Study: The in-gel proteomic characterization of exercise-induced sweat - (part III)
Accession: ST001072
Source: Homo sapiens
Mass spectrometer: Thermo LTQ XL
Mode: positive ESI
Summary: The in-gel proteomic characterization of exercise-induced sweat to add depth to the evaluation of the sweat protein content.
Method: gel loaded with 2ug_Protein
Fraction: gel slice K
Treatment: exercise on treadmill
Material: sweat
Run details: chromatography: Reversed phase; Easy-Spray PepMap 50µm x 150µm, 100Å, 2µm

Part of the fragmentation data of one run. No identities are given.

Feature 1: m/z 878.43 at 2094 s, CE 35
x=860.61 y=100 | x=861.58 y=89 | x=850.59 y=47 | x=765.51 y=44 | x=859.69 y=27 | x=843.47 y=18 | x=779.47 y=16 | x=833.56 y=14 | x=761.49 y=10 | x=650.38 y=10 | x=764.72 y=9 | x=792.46 y=9 | x=842.56 y=8 | x=763.56 y=8 | x=664.63 y=8 | x=762.67 y=8 | x=741.45 y=7 | x=748.48 y=7 | x=747.40 y=7 | x=774.48 y=7 | x=551.45 y=7 | x=841.80 y=6 | x=832.48 y=6 | x=347.35 y=6 | x=746.55 y=5 | x=579.56 y=5 | x=666.42 y=5 | x=749.51 y=5.

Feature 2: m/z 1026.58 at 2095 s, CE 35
x=749.46 y=100 | x=1008.74 y=84 | x=1007.79 y=61 | x=862.65 y=40 | x=636.33 y=37 | x=586.44 y=31 | x=767.41 y=28 | x=618.19 y=27 | x=995.74 y=22 | x=731.27 y=20 | x=722.53 y=20 | x=880.47 y=20 | x=654.47 y=20 | x=552.24 y=19 | x=699.42 y=18 | x=394.21 y=16 | x=987.87 y=15 | x=507.33 y=14 | x=373.25 y=14 | x=439.15 y=13 | x=739.28 y=13 | x=502.41 y=13 | x=715.48 y=12 | x=575.31 y=11 | x=990.67 y=11 | x=820.21 y=11 | x=716.62 y=11 | x=999.63 y=10.

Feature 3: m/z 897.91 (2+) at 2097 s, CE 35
x=777.54 y=100 | x=1000.50 y=45 | x=690.54 y=40 | x=778.57 y=30 | x=880.38 y=29 | x=447.40 y=23 | x=1018.50 y=16 | x=1330.63 y=15 | x=633.51 y=13 | x=1001.56 y=12 | x=1087.60 y=12 | x=1003.73 y=12 | x=1348.63 y=11 | x=691.51 y=9 | x=774.53 y=8 | x=1331.75 y=7 | x=869.44 y=7 | x=1105.51 y=7 | x=887.44 y=6 | x=982.49 y=6 | x=1019.52 y=6 | x=759.53 y=6 | x=871.31 y=5 | x=872.65 y=5 | x=1004.70 y=5 | x=1069.52 y=5 | x=1144.58 y=5 | x=1349.68 y=5.

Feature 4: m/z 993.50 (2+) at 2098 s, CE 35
x=741.55 y=100 | x=787.67 y=46 | x=854.67 y=40 | x=712.18 y=36 | x=1114.39 y=23 | x=742.53 y=19 | x=976.12 y=18 | x=1227.50 y=17 | x=1132.56 y=11 | x=1015.37 y=11 | x=855.71 y=10 | x=1245.50 y=10 | x=944.31 y=9 | x=872.52 y=9 | x=1024.76 y=7 | x=873.15 y=7 | x=953.66 y=6 | x=1095.87 y=5 | x=1210.79 y=5 | x=1033.45 y=5 | x=962.32 y=5 | x=833.37 y=5 | x=531.52 y=4 | x=1115.51 y=4 | x=1573.94 y=4 | x=1228.51 y=4 | x=844.10 y=4 | x=720.24 y=4.

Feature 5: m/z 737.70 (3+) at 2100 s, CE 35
x=1033.42 y=100 | x=905.29 y=90 | x=711.13 y=73 | x=403.42 y=63 | x=726.48 y=63 | x=1024.86 y=59 | x=896.65 y=54 | x=663.57 y=49 | x=791.48 y=46 | x=997.86 y=43 | x=878.54 y=40 | x=848.75 y=38 | x=560.83 y=37 | x=840.06 y=33 | x=516.38 y=33 | x=962.24 y=32 | x=767.11 y=30 | x=991.61 y=29 | x=766.44 y=28 | x=646.78 y=26 | x=1074.76 y=25 | x=774.87 y=25 | x=1091.59 y=24 | x=546.60 y=24 | x=1120.75 y=23 | x=589.48 y=22 | x=988.88 y=21 | x=702.11 y=21.

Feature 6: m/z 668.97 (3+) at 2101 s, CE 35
x=719.47 y=100 | x=590.44 y=92 | x=874.49 y=79 | x=452.56 y=54 | x=1102.58 y=47 | x=777.19 y=43 | x=832.60 y=42 | x=566.57 y=36 | x=1173.63 y=34 | x=1018.62 y=33 | x=453.41 y=32 | x=903.66 y=30 | x=842.52 y=28 | x=587.46 y=23 | x=916.26 y=22 | x=551.88 y=21 | x=875.61 y=20 | x=759.50 y=20 | x=630.39 y=19 | x=510.00 y=18 | x=720.57 y=17 | x=322.26 y=16 | x=1415.86 y=16 | x=833.61 y=16 | x=657.37 y=16 | x=591.49 y=15 | x=987.60 y=14 | x=351.39 y=14.

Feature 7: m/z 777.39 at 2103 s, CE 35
x=759.55 y=100 | x=760.54 y=73 | x=633.50 y=40 | x=447.33 y=33 | x=741.48 y=20 | x=742.50 y=19 | x=733.57 y=15 | x=715.63 y=14 | x=586.32 y=14 | x=758.74 y=14 | x=276.31 y=11 | x=716.52 y=10 | x=690.50 y=10 | x=390.33 y=9 | x=747.42 y=9 | x=630.41 y=7 | x=585.33 y=7 | x=724.46 y=6 | x=698.53 y=6 | x=642.56 y=6 | x=568.44 y=6 | x=731.39 y=5 | x=603.38 y=5 | x=616.44 y=4 | x=558.37 y=4 | x=373.31 y=4 | x=714.97 y=4 | x=723.52 y=4.

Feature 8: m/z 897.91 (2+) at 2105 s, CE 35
x=777.53 y=100 | x=1000.47 y=41 | x=690.43 y=37 | x=447.35 y=21 | x=880.03 y=19 | x=1330.71 y=17 | x=1018.51 y=16 | x=633.45 y=12 | x=1003.78 y=12 | x=1087.57 y=11 | x=1348.69 y=11 | x=880.70 y=9 | x=774.37 y=8 | x=1105.58 y=8 | x=982.45 y=7 | x=869.52 y=7 | x=872.66 y=6 | x=1144.59 y=5 | x=759.52 y=5 | x=1069.46 y=4 | x=887.48 y=4 | x=1567.78 y=4 | x=870.94 y=3 | x=873.64 y=3 | x=990.48 y=3 | x=1162.68 y=3 | x=875.13 y=3 | x=871.66 y=3.

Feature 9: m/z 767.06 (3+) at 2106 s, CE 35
x=1077.36 y=100 | x=1068.52 y=35 | x=755.55 y=31 | x=977.59 y=19 | x=1069.15 y=13 | x=1020.78 y=10 | x=605.61 y=10 | x=1060.28 y=10 | x=596.64 y=9 | x=653.47 y=8 | x=978.64 y=7 | x=749.46 y=6 | x=1059.51 y=6 | x=862.60 y=6 | x=1011.98 y=5 | x=750.11 y=5 | x=1090.66 y=5 | x=746.51 y=5 | x=964.34 y=5 | x=652.81 y=4 | x=644.34 y=4 | x=748.45 y=4 | x=955.33 y=4 | x=661.93 y=4 | x=639.21 y=3 | x=710.44 y=3 | x=1062.98 y=3 | x=520.38 y=3.

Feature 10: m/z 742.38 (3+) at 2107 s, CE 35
x=677.54 y=100 | x=710.93 y=90 | x=1033.36 y=85 | x=725.48 y=77 | x=805.60 y=74 | x=417.30 y=67 | x=730.86 y=63 | x=724.42 y=60 | x=530.43 y=59 | x=766.37 y=58 | x=878.53 y=56 | x=896.74 y=50 | x=775.23 y=48 | x=848.70 y=47 | x=711.55 y=47 | x=991.56 y=46 | x=997.89 y=42 | x=1105.74 y=42 | x=905.03 y=39 | x=702.26 y=38 | x=1120.77 y=36 | x=905.65 y=35 | x=560.78 y=35 | x=1088.81 y=34 | x=839.92 y=33 | x=1024.64 y=31 | x=646.70 y=31 | x=731.69 y=30.

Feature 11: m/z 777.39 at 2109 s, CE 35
x=759.58 y=100 | x=760.52 y=76 | x=633.56 y=32 | x=447.33 y=29 | x=742.51 y=17 | x=741.52 y=17 | x=758.85 y=16 | x=715.53 y=15 | x=586.37 y=14 | x=733.56 y=13 | x=276.19 y=12 | x=390.45 y=10 | x=716.43 y=10 | x=585.40 y=9 | x=747.43 y=9 | x=690.57 y=7 | x=698.47 y=7 | x=724.60 y=6 | x=568.42 y=6 | x=732.63 y=5 | x=603.40 y=5 | x=630.41 y=5 | x=642.51 y=4 | x=731.44 y=4 | x=616.59 y=4 | x=457.24 y=4 | x=714.73 y=3 | x=615.65 y=3.

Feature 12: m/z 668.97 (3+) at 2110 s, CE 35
x=719.52 y=100 | x=590.37 y=94 | x=874.47 y=90 | x=777.24 y=58 | x=566.40 y=57 | x=453.38 y=48 | x=452.43 y=47 | x=832.51 y=46 | x=1102.62 y=44 | x=1173.65 y=34 | x=903.69 y=32 | x=875.51 y=30 | x=842.63 y=30 | x=551.95 y=28 | x=587.58 y=28 | x=591.51 y=28 | x=1018.58 y=27 | x=295.90 y=27 | x=657.40 y=27 | x=720.53 y=27 | x=651.25 y=26 | x=567.14 y=23 | x=322.22 y=22 | x=833.60 y=22 | x=630.42 y=22 | x=650.53 y=21 | x=597.55 y=21 | x=624.00 y=20.

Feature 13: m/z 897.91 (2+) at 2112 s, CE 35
x=777.56 y=100 | x=1000.51 y=42 | x=690.49 y=38 | x=880.24 y=27 | x=447.35 y=20 | x=1018.48 y=17 | x=1330.64 y=16 | x=1003.70 y=13 | x=633.47 y=12 | x=1348.64 y=12 | x=1087.56 y=12 | x=774.42 y=7 | x=869.53 y=7 | x=982.51 y=7 | x=1105.64 y=6 | x=872.63 y=6 | x=759.53 y=5 | x=1144.53 y=5 | x=887.52 y=5 | x=1069.50 y=4 | x=873.61 y=4 | x=1567.80 y=3 | x=870.96 y=3 | x=990.51 y=3 | x=871.76 y=3 | x=775.57 y=3 | x=1162.49 y=3 | x=760.51 y=3.

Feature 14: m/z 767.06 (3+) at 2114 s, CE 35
x=1077.40 y=100 | x=1068.71 y=49 | x=749.67 y=24 | x=977.57 y=18 | x=755.42 y=17 | x=653.17 y=13 | x=748.50 y=12 | x=756.03 y=12 | x=605.60 y=11 | x=1020.71 y=10 | x=1060.23 y=8 | x=978.66 y=6 | x=1076.74 y=6 | x=644.19 y=6 | x=1090.75 y=6 | x=719.57 y=6 | x=1011.94 y=6 | x=597.11 y=6 | x=596.32 y=6 | x=1059.52 y=6 | x=964.00 y=5 | x=862.62 y=5 | x=711.10 y=5 | x=639.56 y=4 | x=520.29 y=4 | x=825.63 y=4 | x=890.77 y=4 | x=752.05 y=3.

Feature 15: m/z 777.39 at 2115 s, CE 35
x=759.60 y=100 | x=760.53 y=69 | x=633.41 y=33 | x=447.30 y=25 | x=758.90 y=21 | x=742.42 y=18 | x=741.45 y=18 | x=715.51 y=13 | x=390.33 y=12 | x=586.52 y=11 | x=716.55 y=11 | x=733.56 y=11 | x=276.23 y=10 | x=690.46 y=10 | x=585.45 y=9 | x=747.57 y=8 | x=732.60 y=7 | x=603.34 y=6 | x=724.49 y=6 | x=630.55 y=6 | x=568.38 y=6 | x=567.29 y=5 | x=698.47 y=4 | x=642.40 y=4 | x=540.19 y=4 | x=731.51 y=4 | x=541.22 y=4 | x=388.14 y=4.

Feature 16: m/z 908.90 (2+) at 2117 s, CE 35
x=891.38 y=100 | x=886.98 y=88 | x=890.48 y=83 | x=878.04 y=55 | x=894.91 y=53 | x=887.63 y=53 | x=876.08 y=42 | x=878.75 y=36 | x=900.50 y=32 | x=877.01 y=31 | x=895.66 y=29 | x=894.03 y=28 | x=899.73 y=28 | x=799.57 y=24 | x=831.07 y=21 | x=1542.71 y=21 | x=865.34 y=21 | x=869.57 y=21 | x=886.00 y=18 | x=841.70 y=17 | x=760.24 y=16 | x=859.96 y=15 | x=835.56 y=15 | x=872.74 y=15 | x=868.31 y=15 | x=1040.46 y=15 | x=777.36 y=14 | x=873.56 y=14.

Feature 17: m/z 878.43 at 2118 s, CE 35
x=860.55 y=100 | x=861.51 y=98 | x=850.57 y=58 | x=765.67 y=40 | x=859.69 y=26 | x=843.52 y=22 | x=765.04 y=21 | x=833.52 y=19 | x=779.59 y=15 | x=761.56 y=13 | x=551.41 y=10 | x=842.49 y=10 | x=664.39 y=10 | x=763.56 y=8 | x=832.38 y=8 | x=692.40 y=8 | x=748.41 y=8 | x=650.45 y=7 | x=749.56 y=7 | x=813.56 y=7 | x=579.51 y=7 | x=747.40 y=7 | x=648.43 y=7 | x=741.44 y=6 | x=666.48 y=6 | x=480.25 y=5 | x=762.48 y=5 | x=746.48 y=5.

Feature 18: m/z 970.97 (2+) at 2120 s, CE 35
x=905.28 y=100 | x=896.38 y=61 | x=848.72 y=61 | x=1120.66 y=54 | x=878.58 y=50 | x=839.96 y=38 | x=1063.51 y=33 | x=954.24 y=28 | x=950.51 y=24 | x=991.70 y=23 | x=897.15 y=20 | x=821.46 y=19 | x=1121.69 y=18 | x=1548.84 y=17 | x=664.47 y=17 | x=1420.70 y=15 | x=879.53 y=15 | x=779.42 y=14 | x=840.69 y=13 | x=887.36 y=13 | x=891.02 y=12 | x=888.23 y=12 | x=1064.64 y=11 | x=1549.83 y=10 | x=1291.76 y=10 | x=689.48 y=10 | x=882.78 y=10 | x=831.70 y=10.

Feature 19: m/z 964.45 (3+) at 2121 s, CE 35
x=891.58 y=100 | x=1001.03 y=85 | x=915.01 y=83 | x=1153.17 y=80 | x=879.48 y=69 | x=569.41 y=67 | x=1229.12 y=67 | x=1020.47 y=43 | x=992.51 y=38 | x=1115.19 y=36 | x=834.58 y=34 | x=843.87 y=33 | x=435.31 y=32 | x=946.71 y=27 | x=874.67 y=24 | x=1063.61 y=24 | x=947.51 y=22 | x=720.48 y=21 | x=551.44 y=21 | x=1686.71 y=20 | x=808.45 y=19 | x=952.80 y=19 | x=1189.53 y=19 | x=941.53 y=19 | x=1045.66 y=19 | x=950.52 y=18 | x=937.31 y=18 | x=1153.84 y=17.

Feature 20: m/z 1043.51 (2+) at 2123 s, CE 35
x=1193.65 y=100 | x=893.56 y=96 | x=875.59 y=55 | x=1026.31 y=40 | x=1176.66 y=36 | x=1175.68 y=34 | x=1025.58 y=26 | x=876.63 y=15 | x=1094.69 y=12 | x=1007.49 y=11 | x=1680.97 y=9 | x=974.65 y=8 | x=1079.64 y=7 | x=1061.51 y=7 | x=992.78 y=7 | x=894.53 y=6 | x=1194.76 y=6 | x=1158.57 y=6 | x=1177.71 y=5 | x=1247.72 y=4 | x=802.54 y=4 | x=1016.74 y=3 | x=1581.86 y=3 | x=1077.57 y=3 | x=1663.71 y=3 | x=932.31 y=3 | x=928.49 y=3 | x=1264.71 y=3.

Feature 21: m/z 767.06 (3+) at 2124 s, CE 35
x=1077.38 y=100 | x=1068.93 y=38 | x=749.52 y=30 | x=755.77 y=18 | x=977.71 y=17 | x=748.54 y=15 | x=605.48 y=13 | x=653.16 y=12 | x=1059.73 y=11 | x=1068.09 y=10 | x=862.55 y=10 | x=1012.02 y=9 | x=596.56 y=9 | x=746.79 y=7 | x=955.79 y=7 | x=719.62 y=7 | x=755.12 y=7 | x=587.74 y=6 | x=662.24 y=6 | x=750.51 y=6 | x=654.06 y=6 | x=1108.80 y=6 | x=644.45 y=5 | x=711.30 y=5 | x=1020.65 y=5 | x=710.47 y=5 | x=745.64 y=4 | x=978.72 y=4.

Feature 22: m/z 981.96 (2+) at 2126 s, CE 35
x=916.19 y=100 | x=964.55 y=89 | x=965.16 y=79 | x=859.45 y=56 | x=963.68 y=47 | x=843.45 y=35 | x=917.19 y=31 | x=779.63 y=29 | x=955.97 y=27 | x=959.57 y=23 | x=1120.85 y=22 | x=1184.70 y=22 | x=902.05 y=21 | x=962.78 y=20 | x=932.82 y=19 | x=1299.77 y=19 | x=1156.28 y=18 | x=907.46 y=18 | x=1085.58 y=16 | x=936.91 y=16 | x=850.44 y=16 | x=1167.64 y=16 | x=1282.75 y=15 | x=954.83 y=14 | x=824.05 y=14 | x=1526.74 y=14 | x=925.29 y=13 | x=928.39 y=13.

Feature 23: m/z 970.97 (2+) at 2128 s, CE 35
x=848.78 y=100 | x=896.82 y=84 | x=1120.72 y=83 | x=878.54 y=83 | x=905.03 y=76 | x=905.65 y=57 | x=839.95 y=54 | x=953.84 y=48 | x=950.46 y=40 | x=991.63 y=39 | x=1063.62 y=39 | x=896.16 y=30 | x=1548.89 y=30 | x=1121.84 y=30 | x=891.26 y=29 | x=887.82 y=27 | x=821.54 y=26 | x=1420.81 y=25 | x=840.67 y=25 | x=779.57 y=25 | x=664.45 y=24 | x=1291.82 y=24 | x=775.21 y=19 | x=831.59 y=19 | x=882.83 y=16 | x=954.64 y=15 | x=1064.62 y=15 | x=689.48 y=15.

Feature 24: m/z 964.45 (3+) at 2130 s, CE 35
x=1153.36 y=100 | x=891.66 y=82 | x=1020.61 y=67 | x=569.30 y=60 | x=946.39 y=58 | x=1001.13 y=58 | x=914.99 y=50 | x=879.58 y=48 | x=844.05 y=44 | x=947.28 y=44 | x=992.48 y=41 | x=1359.28 y=35 | x=942.14 y=35 | x=1229.28 y=32 | x=937.29 y=28 | x=1220.36 y=28 | x=1045.76 y=28 | x=834.56 y=26 | x=435.09 y=25 | x=1063.68 y=24 | x=1114.98 y=24 | x=1686.77 y=23 | x=551.41 y=23 | x=1260.66 y=22 | x=1162.11 y=22 | x=1888.95 y=21 | x=720.40 y=21 | x=950.65 y=21.

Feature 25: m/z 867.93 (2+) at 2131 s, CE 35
x=1056.64 y=100 | x=736.94 y=84 | x=547.37 y=63 | x=1341.82 y=46 | x=1358.70 y=42 | x=377.28 y=39 | x=660.46 y=35 | x=1170.75 y=28 | x=773.57 y=27 | x=1188.63 y=24 | x=262.18 y=22 | x=476.40 y=20 | x=1171.60 y=20 | x=1259.65 y=16 | x=662.35 y=15 | x=888.65 y=15 | x=1473.69 y=14 | x=1058.55 y=12 | x=645.34 y=12 | x=679.40 y=12 | x=850.73 y=10 | x=1242.90 y=10 | x=1472.77 y=10 | x=962.49 y=10 | x=1340.76 y=9 | x=1057.67 y=9 | x=1075.55 y=8 | x=1284.76 y=8.

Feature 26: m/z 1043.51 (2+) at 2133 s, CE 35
x=1193.64 y=100 | x=893.54 y=83 | x=1025.92 y=42 | x=875.64 y=41 | x=1175.61 y=29 | x=1176.55 y=21 | x=876.60 y=20 | x=1026.72 y=11 | x=1680.76 y=10 | x=1024.93 y=10 | x=1061.53 y=8 | x=1094.54 y=8 | x=802.54 y=7 | x=1194.75 y=7 | x=894.56 y=7 | x=1017.50 y=6 | x=992.62 y=5 | x=1157.83 y=5 | x=1007.65 y=5 | x=989.62 y=4 | x=1006.99 y=4 | x=988.86 y=4 | x=1076.71 y=4 | x=932.19 y=3 | x=1177.49 y=3 | x=973.98 y=3 | x=998.00 y=3 | x=1664.09 y=3.

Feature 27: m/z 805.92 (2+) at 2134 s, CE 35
x=1038.68 y=100 | x=788.58 y=86 | x=787.64 y=66 | x=1198.81 y=35 | x=1254.76 y=29 | x=599.93 y=23 | x=357.43 y=22 | x=470.40 y=21 | x=789.55 y=17 | x=787.01 y=14 | x=1236.53 y=13 | x=619.49 y=12 | x=557.46 y=11 | x=1123.55 y=10 | x=711.79 y=8 | x=555.39 y=8 | x=395.01 y=8 | x=590.96 y=7 | x=685.00 y=6 | x=773.65 y=6 | x=900.46 y=6 | x=785.43 y=6 | x=367.23 y=5 | x=1039.49 y=5 | x=573.29 y=5 | x=772.86 y=5 | x=770.49 y=5 | x=769.55 y=5.

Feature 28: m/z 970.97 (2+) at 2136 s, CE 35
x=905.05 y=100 | x=896.37 y=79 | x=878.55 y=78 | x=1120.67 y=67 | x=848.56 y=67 | x=839.85 y=37 | x=1063.56 y=37 | x=950.47 y=31 | x=991.60 y=28 | x=953.45 y=28 | x=1548.90 y=28 | x=821.54 y=21 | x=779.50 y=21 | x=891.04 y=20 | x=954.12 y=19 | x=1291.69 y=18 | x=664.52 y=18 | x=1420.69 y=16 | x=887.64 y=15 | x=774.97 y=15 | x=689.34 y=12 | x=1046.48 y=12 | x=783.67 y=12 | x=1162.59 y=11 | x=834.51 y=10 | x=933.51 y=9 | x=952.23 y=9 | x=914.60 y=8.

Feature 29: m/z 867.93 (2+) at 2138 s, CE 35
x=1056.78 y=100 | x=736.97 y=62 | x=547.44 y=61 | x=1358.76 y=40 | x=377.21 y=40 | x=660.56 y=36 | x=1341.79 y=34 | x=1188.61 y=33 | x=1259.57 y=31 | x=773.55 y=30 | x=1170.87 y=27 | x=262.19 y=22 | x=476.37 y=19 | x=1473.28 y=18 | x=1171.72 y=17 | x=849.81 y=15 | x=888.81 y=14 | x=679.37 y=13 | x=1341.00 y=13 | x=1075.62 y=12 | x=662.43 y=12 | x=962.49 y=11 | x=1473.95 y=10 | x=830.37 y=10 | x=661.76 y=10 | x=848.91 y=10 | x=850.66 y=9 | x=1058.64 y=9.

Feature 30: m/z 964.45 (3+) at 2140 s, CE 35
x=914.91 y=100 | x=879.45 y=86 | x=946.75 y=80 | x=569.34 y=61 | x=1001.02 y=56 | x=1153.27 y=56 | x=947.55 y=52 | x=1228.99 y=52 | x=891.71 y=47 | x=720.51 y=47 | x=942.29 y=42 | x=992.42 y=41 | x=933.15 y=40 | x=1020.57 y=39 | x=435.30 y=38 | x=1258.46 y=35 | x=946.03 y=33 | x=898.29 y=31 | x=1115.14 y=30 | x=1153.90 y=28 | x=906.13 y=27 | x=1260.68 y=27 | x=551.50 y=27 | x=952.55 y=26 | x=891.03 y=26 | x=950.69 y=25 | x=874.61 y=25 | x=915.78 y=24.

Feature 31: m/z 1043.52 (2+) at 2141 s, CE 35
x=893.59 y=100 | x=1193.61 y=92 | x=1025.36 y=64 | x=875.55 y=40 | x=1175.54 y=39 | x=1026.12 y=39 | x=1176.67 y=29 | x=1026.76 y=13 | x=1094.50 y=12 | x=1007.46 y=10 | x=876.69 y=9 | x=993.13 y=9 | x=1017.12 y=9 | x=932.33 y=8 | x=954.45 y=8 | x=974.99 y=7 | x=1663.85 y=7 | x=1680.66 y=7 | x=802.63 y=7 | x=1159.02 y=6 | x=1194.69 y=6 | x=997.83 y=6 | x=981.31 y=6 | x=822.38 y=6 | x=992.36 y=6 | x=1880.89 y=6 | x=989.55 y=6 | x=670.50 y=5.

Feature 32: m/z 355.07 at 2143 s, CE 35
x=267.05 y=100 | x=284.99 y=18 | x=337.17 y=5 | x=339.10 y=4 | x=336.45 y=3 | x=269.07 y=3.

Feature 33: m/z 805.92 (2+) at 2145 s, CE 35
x=1038.63 y=100 | x=1198.75 y=88 | x=1254.59 y=48 | x=357.29 y=46 | x=599.98 y=34 | x=1123.47 y=29 | x=1236.55 y=27 | x=470.38 y=20 | x=1141.54 y=15 | x=1024.41 y=13 | x=367.24 y=8 | x=573.35 y=8 | x=1198.13 y=7 | x=555.23 y=7 | x=953.50 y=6 | x=395.24 y=6 | x=412.24 y=5 | x=684.96 y=5 | x=569.41 y=5 | x=1012.49 y=4 | x=711.54 y=4 | x=640.46 y=4 | x=788.04 y=4 | x=413.29 y=4 | x=1181.72 y=3 | x=464.32 y=3 | x=1368.88 y=3 | x=545.46 y=3.

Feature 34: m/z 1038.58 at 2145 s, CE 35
x=569.31 y=100 | x=682.38 y=60 | x=470.31 y=51 | x=826.66 y=32 | x=357.34 y=27 | x=664.37 y=26 | x=711.52 y=24 | x=654.52 y=24 | x=551.27 y=22 | x=328.26 y=20 | x=452.22 y=18 | x=593.37 y=16 | x=541.39 y=14 | x=480.31 y=14 | x=779.45 y=12 | x=892.45 y=10 | x=1020.65 y=9 | x=399.26 y=9 | x=565.35 y=8 | x=637.41 y=8 | x=583.39 y=6 | x=523.37 y=6 | x=424.30 y=5 | x=381.21 y=4 | x=353.27 y=4 | x=355.26 y=4 | x=442.40 y=4 | x=538.35 y=4.

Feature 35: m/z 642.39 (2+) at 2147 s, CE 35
x=601.50 y=100 | x=842.57 y=91 | x=502.45 y=79 | x=771.63 y=76 | x=700.57 y=74 | x=683.51 y=64 | x=542.53 y=63 | x=357.28 y=62 | x=782.50 y=53 | x=358.37 y=52 | x=955.83 y=50 | x=533.43 y=46 | x=996.56 y=38 | x=584.57 y=33 | x=1109.28 y=33 | x=624.31 y=28 | x=632.59 y=26 | x=566.24 y=24 | x=1083.88 y=23 | x=623.38 y=22 | x=665.40 y=20 | x=495.32 y=20 | x=424.31 y=19 | x=897.67 y=18 | x=764.44 y=17 | x=496.42 y=16 | x=625.25 y=16 | x=512.65 y=15.

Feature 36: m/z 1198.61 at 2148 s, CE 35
x=1181.75 y=100 | x=1180.89 y=40 | x=842.34 y=23 | x=711.52 y=23 | x=824.38 y=17 | x=729.44 y=16 | x=470.39 y=10 | x=941.70 y=10 | x=613.31 y=8 | x=826.60 y=7 | x=753.30 y=6 | x=630.44 y=6 | x=569.41 y=6 | x=640.26 y=6 | x=712.38 y=6 | x=1179.90 y=6 | x=612.41 y=6 | x=488.27 y=5 | x=541.26 y=5 | x=725.30 y=5 | x=542.19 y=4 | x=814.47 y=4 | x=698.39 y=4 | x=797.56 y=4 | x=357.34 y=4 | x=1052.74 y=4 | x=682.53 y=4 | x=743.38 y=3.

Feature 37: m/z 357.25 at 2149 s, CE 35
x=147.16 y=100 | x=211.10 y=68 | x=183.09 y=61 | x=339.23 y=53 | x=130.07 y=37 | x=129.10 y=33 | x=260.27 y=24 | x=269.05 y=24 | x=270.21 y=15 | x=229.24 y=12 | x=243.19 y=11 | x=242.31 y=8 | x=244.21 y=6 | x=266.93 y=6 | x=268.13 y=5 | x=340.15 y=5 | x=287.08 y=4 | x=329.23 y=4 | x=321.23 y=3 | x=311.16 y=2 | x=252.17 y=2 | x=341.19 y=2.

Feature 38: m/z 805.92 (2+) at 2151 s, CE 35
x=1038.70 y=100 | x=1198.77 y=90 | x=1254.61 y=47 | x=357.36 y=41 | x=599.97 y=32 | x=1123.50 y=23 | x=1236.57 y=23 | x=470.38 y=21 | x=1141.60 y=13 | x=1024.43 y=13 | x=367.19 y=10 | x=555.27 y=8 | x=573.41 y=8 | x=953.34 y=7 | x=395.24 y=6 | x=685.00 y=5 | x=1368.85 y=5 | x=788.42 y=5 | x=711.56 y=4 | x=412.29 y=4 | x=464.26 y=4 | x=1012.53 y=4 | x=385.13 y=4 | x=413.41 y=3 | x=640.53 y=3 | x=569.53 y=3 | x=1464.74 y=3 | x=1235.93 y=3.

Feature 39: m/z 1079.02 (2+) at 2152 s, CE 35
x=1193.64 y=100 | x=964.49 y=70 | x=1175.65 y=19 | x=1061.40 y=18 | x=1680.85 y=13 | x=1176.70 y=10 | x=946.51 y=8 | x=1041.61 y=7 | x=1063.61 y=6 | x=1264.62 y=5 | x=1880.93 y=4 | x=893.54 y=4 | x=1581.72 y=4 | x=1032.69 y=4 | x=1150.62 y=4 | x=998.08 y=3 | x=989.25 y=3 | x=1662.79 y=3 | x=1007.53 y=3 | x=1094.53 y=3 | x=947.48 y=2 | x=1453.68 y=2.

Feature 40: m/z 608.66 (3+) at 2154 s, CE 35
x=780.61 y=100 | x=667.51 y=68 | x=724.07 y=51 | x=523.85 y=16 | x=265.04 y=13 | x=378.08 y=10 | x=623.94 y=9 | x=237.11 y=9 | x=580.41 y=8 | x=589.95 y=6 | x=491.35 y=5 | x=578.40 y=4 | x=658.50 y=4 | x=760.55 y=3 | x=1046.49 y=3 | x=668.16 y=3 | x=596.65 y=3 | x=632.14 y=3 | x=463.13 y=3 | x=724.74 y=3 | x=515.03 y=2.

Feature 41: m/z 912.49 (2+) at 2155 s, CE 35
x=1046.68 y=100 | x=1047.71 y=36 | x=1333.82 y=17 | x=699.48 y=13 | x=1334.81 y=11 | x=780.82 y=10 | x=1246.76 y=10 | x=1159.80 y=8 | x=560.23 y=8 | x=760.51 y=8 | x=777.53 y=7 | x=836.54 y=7 | x=647.39 y=7 | x=724.14 y=7 | x=894.89 y=6 | x=629.28 y=6 | x=742.41 y=6 | x=1029.71 y=6 | x=1125.72 y=6 | x=1247.89 y=5 | x=1028.74 y=5 | x=378.11 y=4 | x=447.26 y=4 | x=667.74 y=4 | x=778.52 y=4 | x=673.44 y=4 | x=890.47 y=4 | x=1160.77 y=3.

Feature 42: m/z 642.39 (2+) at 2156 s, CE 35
x=623.89 y=100 | x=357.36 y=67 | x=358.37 y=56 | x=632.44 y=45 | x=624.80 y=43 | x=625.44 y=38 | x=596.53 y=29 | x=771.67 y=29 | x=613.32 y=28 | x=533.62 y=27 | x=424.37 y=24 | x=612.45 y=21 | x=548.29 y=19 | x=633.33 y=18 | x=471.47 y=18 | x=310.27 y=17 | x=621.03 y=17 | x=831.23 y=16 | x=333.38 y=15 | x=527.41 y=15 | x=536.31 y=15 | x=607.16 y=14 | x=583.12 y=14 | x=339.16 y=14 | x=731.73 y=14 | x=598.50 y=14 | x=514.21 y=14 | x=502.57 y=13.

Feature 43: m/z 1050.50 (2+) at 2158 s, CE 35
x=1193.60 y=100 | x=907.58 y=92 | x=1175.62 y=29 | x=1176.64 y=18 | x=889.56 y=17 | x=1680.86 y=16 | x=1033.26 y=14 | x=1032.63 y=9 | x=931.99 y=7 | x=1006.65 y=6 | x=1094.66 y=6 | x=1007.61 y=6 | x=890.59 y=6 | x=893.43 y=5 | x=989.25 y=5 | x=1662.99 y=5 | x=998.09 y=4 | x=922.71 y=4 | x=1093.74 y=4 | x=1158.57 y=3 | x=802.78 y=3 | x=1208.02 y=3 | x=1581.94 y=3 | x=1880.79 y=2 | x=921.63 y=2 | x=1207.38 y=2 | x=688.28 y=2 | x=1663.96 y=2.

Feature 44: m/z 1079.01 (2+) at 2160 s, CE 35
x=1193.60 y=100 | x=964.60 y=63 | x=1175.61 y=20 | x=1680.92 y=15 | x=1060.97 y=12 | x=1061.73 y=12 | x=1176.65 y=12 | x=946.56 y=8 | x=1041.66 y=8 | x=1264.67 y=6 | x=1063.66 y=5 | x=963.89 y=5 | x=1032.74 y=5 | x=1026.39 y=5 | x=1880.83 y=5 | x=893.49 y=4 | x=932.15 y=3 | x=947.70 y=3 | x=1007.62 y=3 | x=988.97 y=3 | x=998.01 y=3 | x=1150.61 y=3 | x=1034.59 y=2 | x=1194.81 y=2 | x=1335.82 y=2 | x=1453.87 y=2 | x=1023.77 y=2 | x=875.46 y=2.

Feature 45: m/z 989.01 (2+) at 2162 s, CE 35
x=741.60 y=100 | x=854.61 y=30 | x=1095.78 y=28 | x=1024.66 y=26 | x=953.75 y=26 | x=742.62 y=24 | x=1422.87 y=16 | x=712.22 y=13 | x=1096.88 y=10 | x=1123.43 y=10 | x=1210.88 y=9 | x=855.77 y=8 | x=792.22 y=8 | x=1424.03 y=8 | x=488.20 y=7 | x=724.63 y=7 | x=470.17 y=7 | x=888.77 y=6 | x=1025.67 y=6 | x=555.30 y=6 | x=970.75 y=5 | x=971.51 y=5 | x=882.40 y=5 | x=606.02 y=5 | x=1023.91 y=4 | x=889.62 y=4 | x=783.55 y=4 | x=548.56 y=4.

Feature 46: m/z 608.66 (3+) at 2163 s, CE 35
x=780.73 y=100 | x=667.47 y=54 | x=724.06 y=44 | x=523.89 y=18 | x=668.16 y=12 | x=590.08 y=11 | x=623.83 y=10 | x=591.21 y=10 | x=237.24 y=9 | x=724.69 y=8 | x=264.94 y=8 | x=491.11 y=8 | x=580.50 y=7 | x=378.23 y=7 | x=596.14 y=4 | x=593.32 y=4 | x=632.00 y=4 | x=600.16 y=4 | x=565.02 y=3 | x=781.99 y=3 | x=515.16 y=3 | x=658.80 y=3 | x=778.47 y=3 | x=705.91 y=2 | x=559.91 y=2 | x=786.22 y=2 | x=494.03 y=2 | x=771.46 y=2.

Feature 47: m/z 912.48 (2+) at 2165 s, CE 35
x=1046.70 y=100 | x=1047.67 y=40 | x=1333.86 y=14 | x=894.84 y=13 | x=699.38 y=10 | x=780.86 y=10 | x=1334.91 y=10 | x=836.57 y=8 | x=1246.73 y=8 | x=560.23 y=8 | x=647.36 y=7 | x=724.27 y=7 | x=629.33 y=7 | x=1159.80 y=7 | x=1125.77 y=7 | x=673.31 y=6 | x=1029.70 y=6 | x=742.40 y=6 | x=1247.72 y=5 | x=1028.66 y=5 | x=667.66 y=5 | x=760.57 y=5 | x=447.25 y=5 | x=1446.84 y=4 | x=777.48 y=4 | x=1160.86 y=4 | x=378.16 y=4 | x=890.68 y=4.

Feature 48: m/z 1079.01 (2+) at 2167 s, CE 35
x=1193.60 y=100 | x=964.56 y=66 | x=1175.58 y=17 | x=1061.55 y=13 | x=1680.82 y=12 | x=1041.55 y=7 | x=1176.60 y=7 | x=1060.74 y=6 | x=1880.89 y=5 | x=946.62 y=5 | x=1063.65 y=5 | x=1264.67 y=4 | x=998.00 y=4 | x=1150.57 y=3 | x=1007.45 y=3 | x=1094.66 y=3 | x=1032.58 y=2 | x=1662.94 y=2 | x=1667.78 y=2 | x=893.34 y=2 | x=932.14 y=2.

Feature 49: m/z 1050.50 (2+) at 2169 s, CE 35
x=907.61 y=100 | x=1193.48 y=98 | x=1175.56 y=20 | x=1033.31 y=16 | x=1176.62 y=15 | x=1680.88 y=12 | x=889.54 y=10 | x=1032.62 y=8 | x=1006.66 y=7 | x=997.94 y=6 | x=932.09 y=6 | x=890.54 y=5 | x=1094.69 y=5 | x=988.88 y=5 | x=989.62 y=4 | x=802.55 y=4 | x=1207.74 y=4 | x=1581.78 y=3 | x=893.15 y=3 | x=1007.71 y=3 | x=1880.93 y=3 | x=922.71 y=3 | x=1093.58 y=3 | x=1453.74 y=3 | x=875.50 y=3 | x=1023.85 y=2 | x=1662.78 y=2 | x=840.99 y=2.

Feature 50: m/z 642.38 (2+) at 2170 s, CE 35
x=624.20 y=100 | x=842.76 y=74 | x=601.46 y=71 | x=502.28 y=64 | x=542.47 y=64 | x=700.85 y=62 | x=782.49 y=53 | x=632.35 y=50 | x=771.75 y=49 | x=584.37 y=42 | x=575.63 y=39 | x=955.80 y=37 | x=625.17 y=37 | x=583.19 y=36 | x=533.48 y=34 | x=633.14 y=33 | x=996.67 y=30 | x=683.69 y=29 | x=826.34 y=29 | x=1109.74 y=28 | x=623.56 y=25 | x=456.30 y=25 | x=566.45 y=24 | x=764.28 y=22 | x=727.73 y=21 | x=329.18 y=20 | x=358.40 y=20 | x=627.77 y=20.

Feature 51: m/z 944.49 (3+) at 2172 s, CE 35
x=923.88 y=100 | x=923.24 y=67 | x=925.97 y=18 | x=917.79 y=12 | x=926.74 y=11 | x=797.73 y=10 | x=1451.89 y=10 | x=669.55 y=9 | x=1352.85 y=9 | x=922.14 y=9 | x=1091.13 y=9 | x=1168.62 y=9 | x=1081.95 y=8 | x=913.03 y=8 | x=1069.59 y=8 | x=781.54 y=8 | x=1022.70 y=8 | x=535.53 y=7 | x=584.82 y=6 | x=914.03 y=6 | x=1082.95 y=6 | x=1252.82 y=6 | x=927.84 y=5 | x=1281.84 y=5 | x=909.64 y=5 | x=1363.61 y=5 | x=1253.91 y=5 | x=1343.74 y=5.
